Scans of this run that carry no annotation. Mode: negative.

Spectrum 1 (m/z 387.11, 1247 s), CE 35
'341.17': 100

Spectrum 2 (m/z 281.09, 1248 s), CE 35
'100.77': 3
'191.12': 7
'221.14': 7
'235.12': 100
'237.18': 5
'263.12': 7

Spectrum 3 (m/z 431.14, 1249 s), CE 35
'161.02': 4
'341.20': 100

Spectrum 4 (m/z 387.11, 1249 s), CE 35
'341.15': 100

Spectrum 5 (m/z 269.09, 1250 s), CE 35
'88.89': 48
'119.00': 3
'143.08': 4
'161.00': 5
'179.04': 100

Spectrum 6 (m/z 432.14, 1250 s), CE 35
'160.95': 4
'341.17': 97
'342.12': 100

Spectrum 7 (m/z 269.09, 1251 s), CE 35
'88.90': 45
'118.89': 3
'161.00': 5
'178.93': 100
'251.11': 3

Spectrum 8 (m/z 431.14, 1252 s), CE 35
'160.99': 6
'179.03': 3
'341.16': 100
'342.19': 95

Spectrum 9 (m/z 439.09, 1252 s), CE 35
'159.02': 34
'250.16': 28
'259.03': 100
'277.25': 99
'291.56': 16
'304.42': 10
'334.01': 12
'336.87': 17
'341.30': 24
'346.94': 11
'349.17': 36
'379.41': 55
'393.17': 71
'394.24': 15
'395.49': 52
'396.19': 44
'418.96': 11
'421.04': 64

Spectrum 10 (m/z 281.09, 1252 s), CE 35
'101.02': 4
'112.96': 5
'177.02': 4
'179.10': 4
'209.12': 4
'235.07': 100
'237.11': 6
'263.29': 10

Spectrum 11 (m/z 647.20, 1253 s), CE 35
'265.10': 53
'304.55': 13
'314.18': 15
'341.29': 21
'373.24': 43
'413.11': 16
'441.08': 46
'442.46': 100
'485.14': 37
'503.63': 99
'539.50': 16
'556.93': 34
'572.23': 33
'583.22': 13
'601.33': 14
'626.07': 55
'628.13': 52
'629.49': 77

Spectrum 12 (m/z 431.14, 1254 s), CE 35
'160.92': 4
'341.17': 100
'342.22': 79

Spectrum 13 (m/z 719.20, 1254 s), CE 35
'341.27': 26
'377.08': 29
'437.15': 23
'482.77': 35
'620.05': 24
'623.18': 41
'628.89': 14
'643.31': 47
'672.98': 100

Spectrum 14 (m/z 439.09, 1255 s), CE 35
'172.59': 10
'187.03': 4
'259.06': 100
'274.01': 19
'305.12': 15
'337.34': 7
'341.30': 16
'345.37': 13
'347.18': 7
'349.03': 15
'358.21': 8
'379.11': 47
'383.15': 11
'393.16': 45
'395.56': 7
'396.17': 18
'402.77': 12
'421.45': 28

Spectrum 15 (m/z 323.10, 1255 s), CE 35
'112.96': 9
'118.96': 5
'124.99': 5
'143.00': 8
'161.08': 10
'233.02': 38
'251.13': 3
'263.14': 20
'277.02': 100
'279.13': 6
'287.23': 4
'292.97': 4
'305.15': 23

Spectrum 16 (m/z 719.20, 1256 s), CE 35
'214.17': 8
'240.32': 11
'283.14': 8
'377.10': 100
'404.64': 7
'564.88': 7
'620.26': 21
'673.20': 6

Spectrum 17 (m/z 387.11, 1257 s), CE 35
'341.33': 15
'342.16': 100

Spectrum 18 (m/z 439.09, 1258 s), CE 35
'199.26': 13
'235.38': 50
'259.09': 94
'277.16': 38
'305.30': 26
'341.22': 71
'348.17': 34
'349.08': 40
'365.37': 16
'366.44': 34
'367.42': 20
'374.99': 16
'393.08': 45
'394.24': 14
'396.12': 51
'397.43': 15
'403.16': 100
'421.25': 97

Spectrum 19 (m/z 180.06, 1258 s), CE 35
'86.74': 5
'88.83': 19
'89.82': 25
'101.07': 9
'106.93': 8
'107.86': 7
'114.02': 6
'115.89': 7
'119.00': 23
'119.94': 55
'123.91': 4
'131.95': 52
'136.01': 33
'137.93': 14
'143.97': 100
'150.02': 7
'162.00': 93
'165.16': 16

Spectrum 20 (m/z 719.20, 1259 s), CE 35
'214.94': 16
'377.32': 66
'492.31': 29
'508.90': 45
'521.46': 15
'538.26': 29
'571.00': 34
'575.29': 12
'604.65': 17
'610.83': 23
'611.47': 64
'628.89': 100
'659.34': 74
'699.86': 23
'701.28': 59
'704.78': 35

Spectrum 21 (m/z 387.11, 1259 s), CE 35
'341.44': 32
'342.22': 100

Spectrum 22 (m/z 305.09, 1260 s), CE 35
'100.93': 16
'124.90': 14
'142.98': 10
'158.99': 14
'161.00': 11
'178.99': 15
'196.98': 12
'214.99': 20
'217.08': 14
'235.08': 37
'245.11': 26
'259.16': 68
'261.04': 20
'263.12': 40
'274.10': 12
'275.05': 15
'277.11': 18
'287.01': 100

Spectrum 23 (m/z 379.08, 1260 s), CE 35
'217.02': 9
'333.02': 3
'341.17': 100
'342.12': 12
'343.08': 9

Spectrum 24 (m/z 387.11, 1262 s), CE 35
'341.09': 9
'342.18': 100

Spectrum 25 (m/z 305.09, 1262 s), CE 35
'100.90': 22
'142.95': 14
'161.01': 22
'167.04': 12
'177.16': 19
'179.06': 14
'203.11': 13
'215.02': 37
'217.12': 21
'218.99': 15
'235.15': 42
'245.12': 32
'259.15': 100
'261.06': 27
'263.02': 46
'275.18': 33
'277.30': 28
'287.02': 85

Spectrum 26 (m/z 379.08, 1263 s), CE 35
'161.09': 4
'178.89': 6
'216.94': 9
'333.29': 4
'341.17': 100
'342.15': 16
'343.16': 10
'361.23': 3

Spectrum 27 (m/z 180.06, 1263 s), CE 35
'71.93': 5
'86.90': 9
'88.84': 21
'90.02': 10
'102.01': 15
'107.96': 12
'118.94': 14
'120.00': 21
'124.20': 13
'135.87': 10
'143.99': 41
'149.96': 15
'151.85': 21
'161.95': 100
'164.45': 3

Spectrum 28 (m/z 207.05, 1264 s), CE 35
'160.98': 100
'163.11': 9
'179.07': 5
'189.03': 7

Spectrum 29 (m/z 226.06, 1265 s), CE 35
'161.91': 3
'166.13': 4
'170.15': 4
'178.87': 12
'179.98': 100
'181.90': 5
'196.04': 4
'208.08': 11

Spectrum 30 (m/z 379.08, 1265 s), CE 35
'160.90': 3
'179.11': 4
'199.15': 3
'217.09': 10
'333.22': 3
'341.21': 100
'342.21': 13
'343.22': 9

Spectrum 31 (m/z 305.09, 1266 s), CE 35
'101.02': 12
'124.90': 14
'143.02': 16
'158.95': 12
'177.00': 14
'179.06': 26
'196.99': 19
'215.03': 11
'231.14': 12
'233.00': 21
'234.99': 38
'245.15': 34
'259.05': 100
'261.41': 13
'263.01': 38
'275.15': 15
'277.13': 14
'287.15': 90

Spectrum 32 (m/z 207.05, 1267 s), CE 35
'160.95': 100
'163.04': 5
'179.15': 3
'189.06': 5

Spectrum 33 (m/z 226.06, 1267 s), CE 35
'163.01': 4
'166.12': 4
'179.08': 23
'179.97': 100
'182.04': 14
'190.10': 5
'196.24': 6
'210.96': 3

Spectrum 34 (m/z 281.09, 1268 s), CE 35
'160.94': 3
'203.28': 3
'208.99': 3
'220.99': 7
'235.09': 100
'253.18': 3
'263.09': 5

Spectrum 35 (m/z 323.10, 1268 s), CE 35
'125.03': 4
'142.93': 9
'159.05': 4
'161.00': 22
'179.12': 5
'193.23': 3
'203.05': 9
'233.07': 50
'235.03': 3
'249.28': 3
'263.12': 11
'277.20': 100
'281.22': 4
'287.11': 8
'293.21': 4
'305.11': 25

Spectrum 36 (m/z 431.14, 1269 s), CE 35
'161.04': 5
'341.15': 100

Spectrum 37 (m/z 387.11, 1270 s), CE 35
'341.12': 100

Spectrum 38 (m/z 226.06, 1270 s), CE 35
'153.90': 9
'165.99': 6
'179.21': 17
'179.94': 100
'181.81': 12
'196.26': 4
'209.12': 4

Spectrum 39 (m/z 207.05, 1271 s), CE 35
'160.95': 100
'163.02': 6
'189.06': 4

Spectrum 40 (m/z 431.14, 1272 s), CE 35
'160.97': 5
'341.20': 100

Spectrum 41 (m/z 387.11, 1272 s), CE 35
'341.15': 100

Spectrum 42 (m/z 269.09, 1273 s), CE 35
'88.88': 46
'142.97': 4
'161.01': 4
'178.91': 100

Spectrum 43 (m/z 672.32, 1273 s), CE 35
'273.23': 9
'324.32': 4
'336.39': 7
'368.35': 4
'380.34': 6
'415.33': 12
'503.33': 4
'567.21': 9
'585.30': 20
'592.59': 5
'610.55': 16
'624.57': 8
'625.36': 3
'636.50': 9
'642.38': 18
'654.35': 100

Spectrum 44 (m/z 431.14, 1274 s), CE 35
'160.93': 4
'341.15': 100

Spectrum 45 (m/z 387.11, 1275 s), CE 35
'341.24': 100

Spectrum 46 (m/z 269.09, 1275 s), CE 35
'88.97': 44
'143.01': 4
'160.93': 6
'179.03': 100

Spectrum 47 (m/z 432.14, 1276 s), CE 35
'160.95': 4
'341.14': 100
'342.21': 92

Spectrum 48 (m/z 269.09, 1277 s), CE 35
'88.87': 39
'161.04': 4
'179.00': 100

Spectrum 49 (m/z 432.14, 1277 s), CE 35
'160.95': 5
'341.15': 70
'342.21': 100

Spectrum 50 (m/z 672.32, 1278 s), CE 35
'255.19': 8
'270.17': 4
'273.21': 14
'292.12': 3
'380.31': 8
'398.22': 20
'415.22': 7
'508.15': 5
'585.32': 11
'624.49': 14
'636.43': 5
'642.54': 18
'654.40': 100

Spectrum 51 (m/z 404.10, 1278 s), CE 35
'152.97': 16
'214.02': 13
'223.90': 27
'235.11': 20
'242.02': 100
'283.96': 18
'304.25': 19
'307.21': 28
'313.74': 21
'326.05': 23
'332.53': 21
'337.89': 21
'357.95': 52
'359.22': 21
'367.74': 16
'384.50': 12
'386.37': 15
'388.41': 21

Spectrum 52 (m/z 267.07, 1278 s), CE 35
'86.90': 7
'177.08': 10
'178.88': 11
'207.07': 9
'218.91': 5
'221.02': 100
'223.08': 14
'225.09': 3
'230.96': 4
'237.08': 4
'249.09': 16

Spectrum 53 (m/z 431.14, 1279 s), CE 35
'341.17': 78
'342.15': 100

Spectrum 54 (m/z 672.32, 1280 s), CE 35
'273.21': 10
'310.09': 9
'336.23': 5
'353.36': 5
'362.26': 5
'379.98': 6
'398.33': 7
'415.26': 20
'470.49': 8
'526.31': 12
'567.35': 5
'585.46': 11
'592.36': 5
'610.45': 15
'624.49': 21
'636.51': 7
'642.50': 35
'654.39': 100

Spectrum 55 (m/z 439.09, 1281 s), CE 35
'213.23': 10
'230.24': 21
'259.02': 24
'297.15': 20
'305.14': 10
'324.89': 10
'341.11': 38
'348.14': 12
'348.98': 46
'353.07': 10
'378.96': 24
'392.27': 37
'393.04': 100
'395.17': 9
'396.07': 24
'397.33': 13
'409.03': 33
'429.67': 14

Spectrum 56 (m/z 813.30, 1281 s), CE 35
'499.34': 4
'568.42': 9
'586.44': 18
'697.43': 8
'715.48': 100

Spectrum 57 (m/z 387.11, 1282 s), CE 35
'341.37': 28
'342.24': 100

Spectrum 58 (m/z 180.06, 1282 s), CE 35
'59.90': 5
'87.54': 7
'88.96': 19
'89.93': 19
'101.84': 15
'112.90': 6
'114.05': 12
'118.89': 28
'120.00': 54
'131.01': 11
'131.92': 13
'135.98': 7
'138.03': 5
'144.08': 100
'149.95': 24
'151.78': 9
'162.01': 86
'165.14': 6

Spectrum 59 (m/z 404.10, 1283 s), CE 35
'179.01': 27
'210.09': 11
'223.03': 36
'228.03': 33
'238.81': 9
'242.37': 18
'264.19': 17
'330.12': 17
'339.93': 33
'344.40': 25
'358.03': 100
'359.75': 26
'360.57': 16

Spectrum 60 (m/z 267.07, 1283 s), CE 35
'86.97': 7
'177.06': 8
'178.98': 9
'207.10': 4
'209.08': 3
'219.21': 5
'220.98': 100
'223.11': 7
'231.15': 5
'249.16': 10

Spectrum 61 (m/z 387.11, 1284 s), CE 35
'341.17': 8
'342.11': 100

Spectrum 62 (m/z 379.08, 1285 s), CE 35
'160.99': 5
'217.14': 8
'341.16': 100
'342.15': 15
'343.24': 8

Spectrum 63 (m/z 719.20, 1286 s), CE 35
'305.34': 36
'377.10': 30
'437.00': 30
'491.13': 31
'538.15': 28
'558.12': 31
'590.98': 52
'599.01': 66
'632.44': 47
'671.43': 100
'673.64': 16
'682.91': 61
'700.46': 29
'701.17': 44

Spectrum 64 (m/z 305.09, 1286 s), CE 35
'100.89': 9
'112.98': 8
'145.02': 9
'161.02': 13
'178.87': 26
'197.09': 9
'203.03': 11
'209.04': 24
'215.00': 30
'245.13': 28
'257.16': 11
'259.11': 100
'261.23': 17
'263.19': 9
'269.22': 12
'275.20': 14
'277.18': 12
'287.09': 38

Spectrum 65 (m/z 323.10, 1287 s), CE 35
'113.11': 11
'125.07': 4
'143.06': 10
'146.96': 4
'153.01': 3
'154.95': 4
'160.92': 13
'178.96': 11
'180.15': 5
'201.20': 4
'206.81': 4
'215.18': 3
'232.94': 60
'263.05': 18
'277.22': 100
'286.98': 14
'295.11': 5
'305.16': 22

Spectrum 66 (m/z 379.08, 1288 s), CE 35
'160.79': 5
'217.01': 11
'289.13': 4
'307.05': 3
'319.19': 5
'333.18': 5
'341.11': 100
'342.16': 4
'343.25': 8

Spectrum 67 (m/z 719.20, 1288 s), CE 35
'376.92': 100
'590.91': 7
'598.03': 8
'629.16': 38
'654.93': 15
'659.17': 21
'672.89': 7
'683.39': 12
'700.25': 6

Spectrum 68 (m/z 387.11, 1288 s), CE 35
'341.15': 13
'342.14': 100

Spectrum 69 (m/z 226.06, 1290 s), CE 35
'72.99': 3
'139.84': 7
'164.15': 5
'169.77': 4
'179.46': 36
'180.09': 100
'181.90': 13
'208.04': 11

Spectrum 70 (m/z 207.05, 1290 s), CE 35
'161.07': 100
'163.11': 6
'189.09': 6

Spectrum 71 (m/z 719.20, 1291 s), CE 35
'376.95': 98
'448.87': 27
'503.31': 23
'539.07': 29
'553.87': 65
'605.44': 36
'629.31': 75
'658.94': 100
'673.57': 30
'700.45': 25
'701.46': 40

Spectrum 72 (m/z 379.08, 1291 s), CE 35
'161.01': 5
'215.02': 4
'217.08': 12
'289.17': 5
'333.12': 7
'341.21': 100
'342.25': 11
'343.33': 12

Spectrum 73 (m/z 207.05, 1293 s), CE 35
'160.97': 100
'162.97': 6
'179.04': 5
'189.09': 6

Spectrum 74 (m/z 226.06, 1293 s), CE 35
'153.94': 9
'166.06': 7
'177.91': 3
'179.12': 27
'179.96': 100
'182.07': 10
'183.13': 10
'183.96': 6
'190.00': 5
'198.10': 6
'208.03': 13

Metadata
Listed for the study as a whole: food metagenome, blank sample
Instrument: LTQ-FT (Thermo Fisher Scientific)
This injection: organism: food metagenome; food: Lactic acid bacteria beverages
Study: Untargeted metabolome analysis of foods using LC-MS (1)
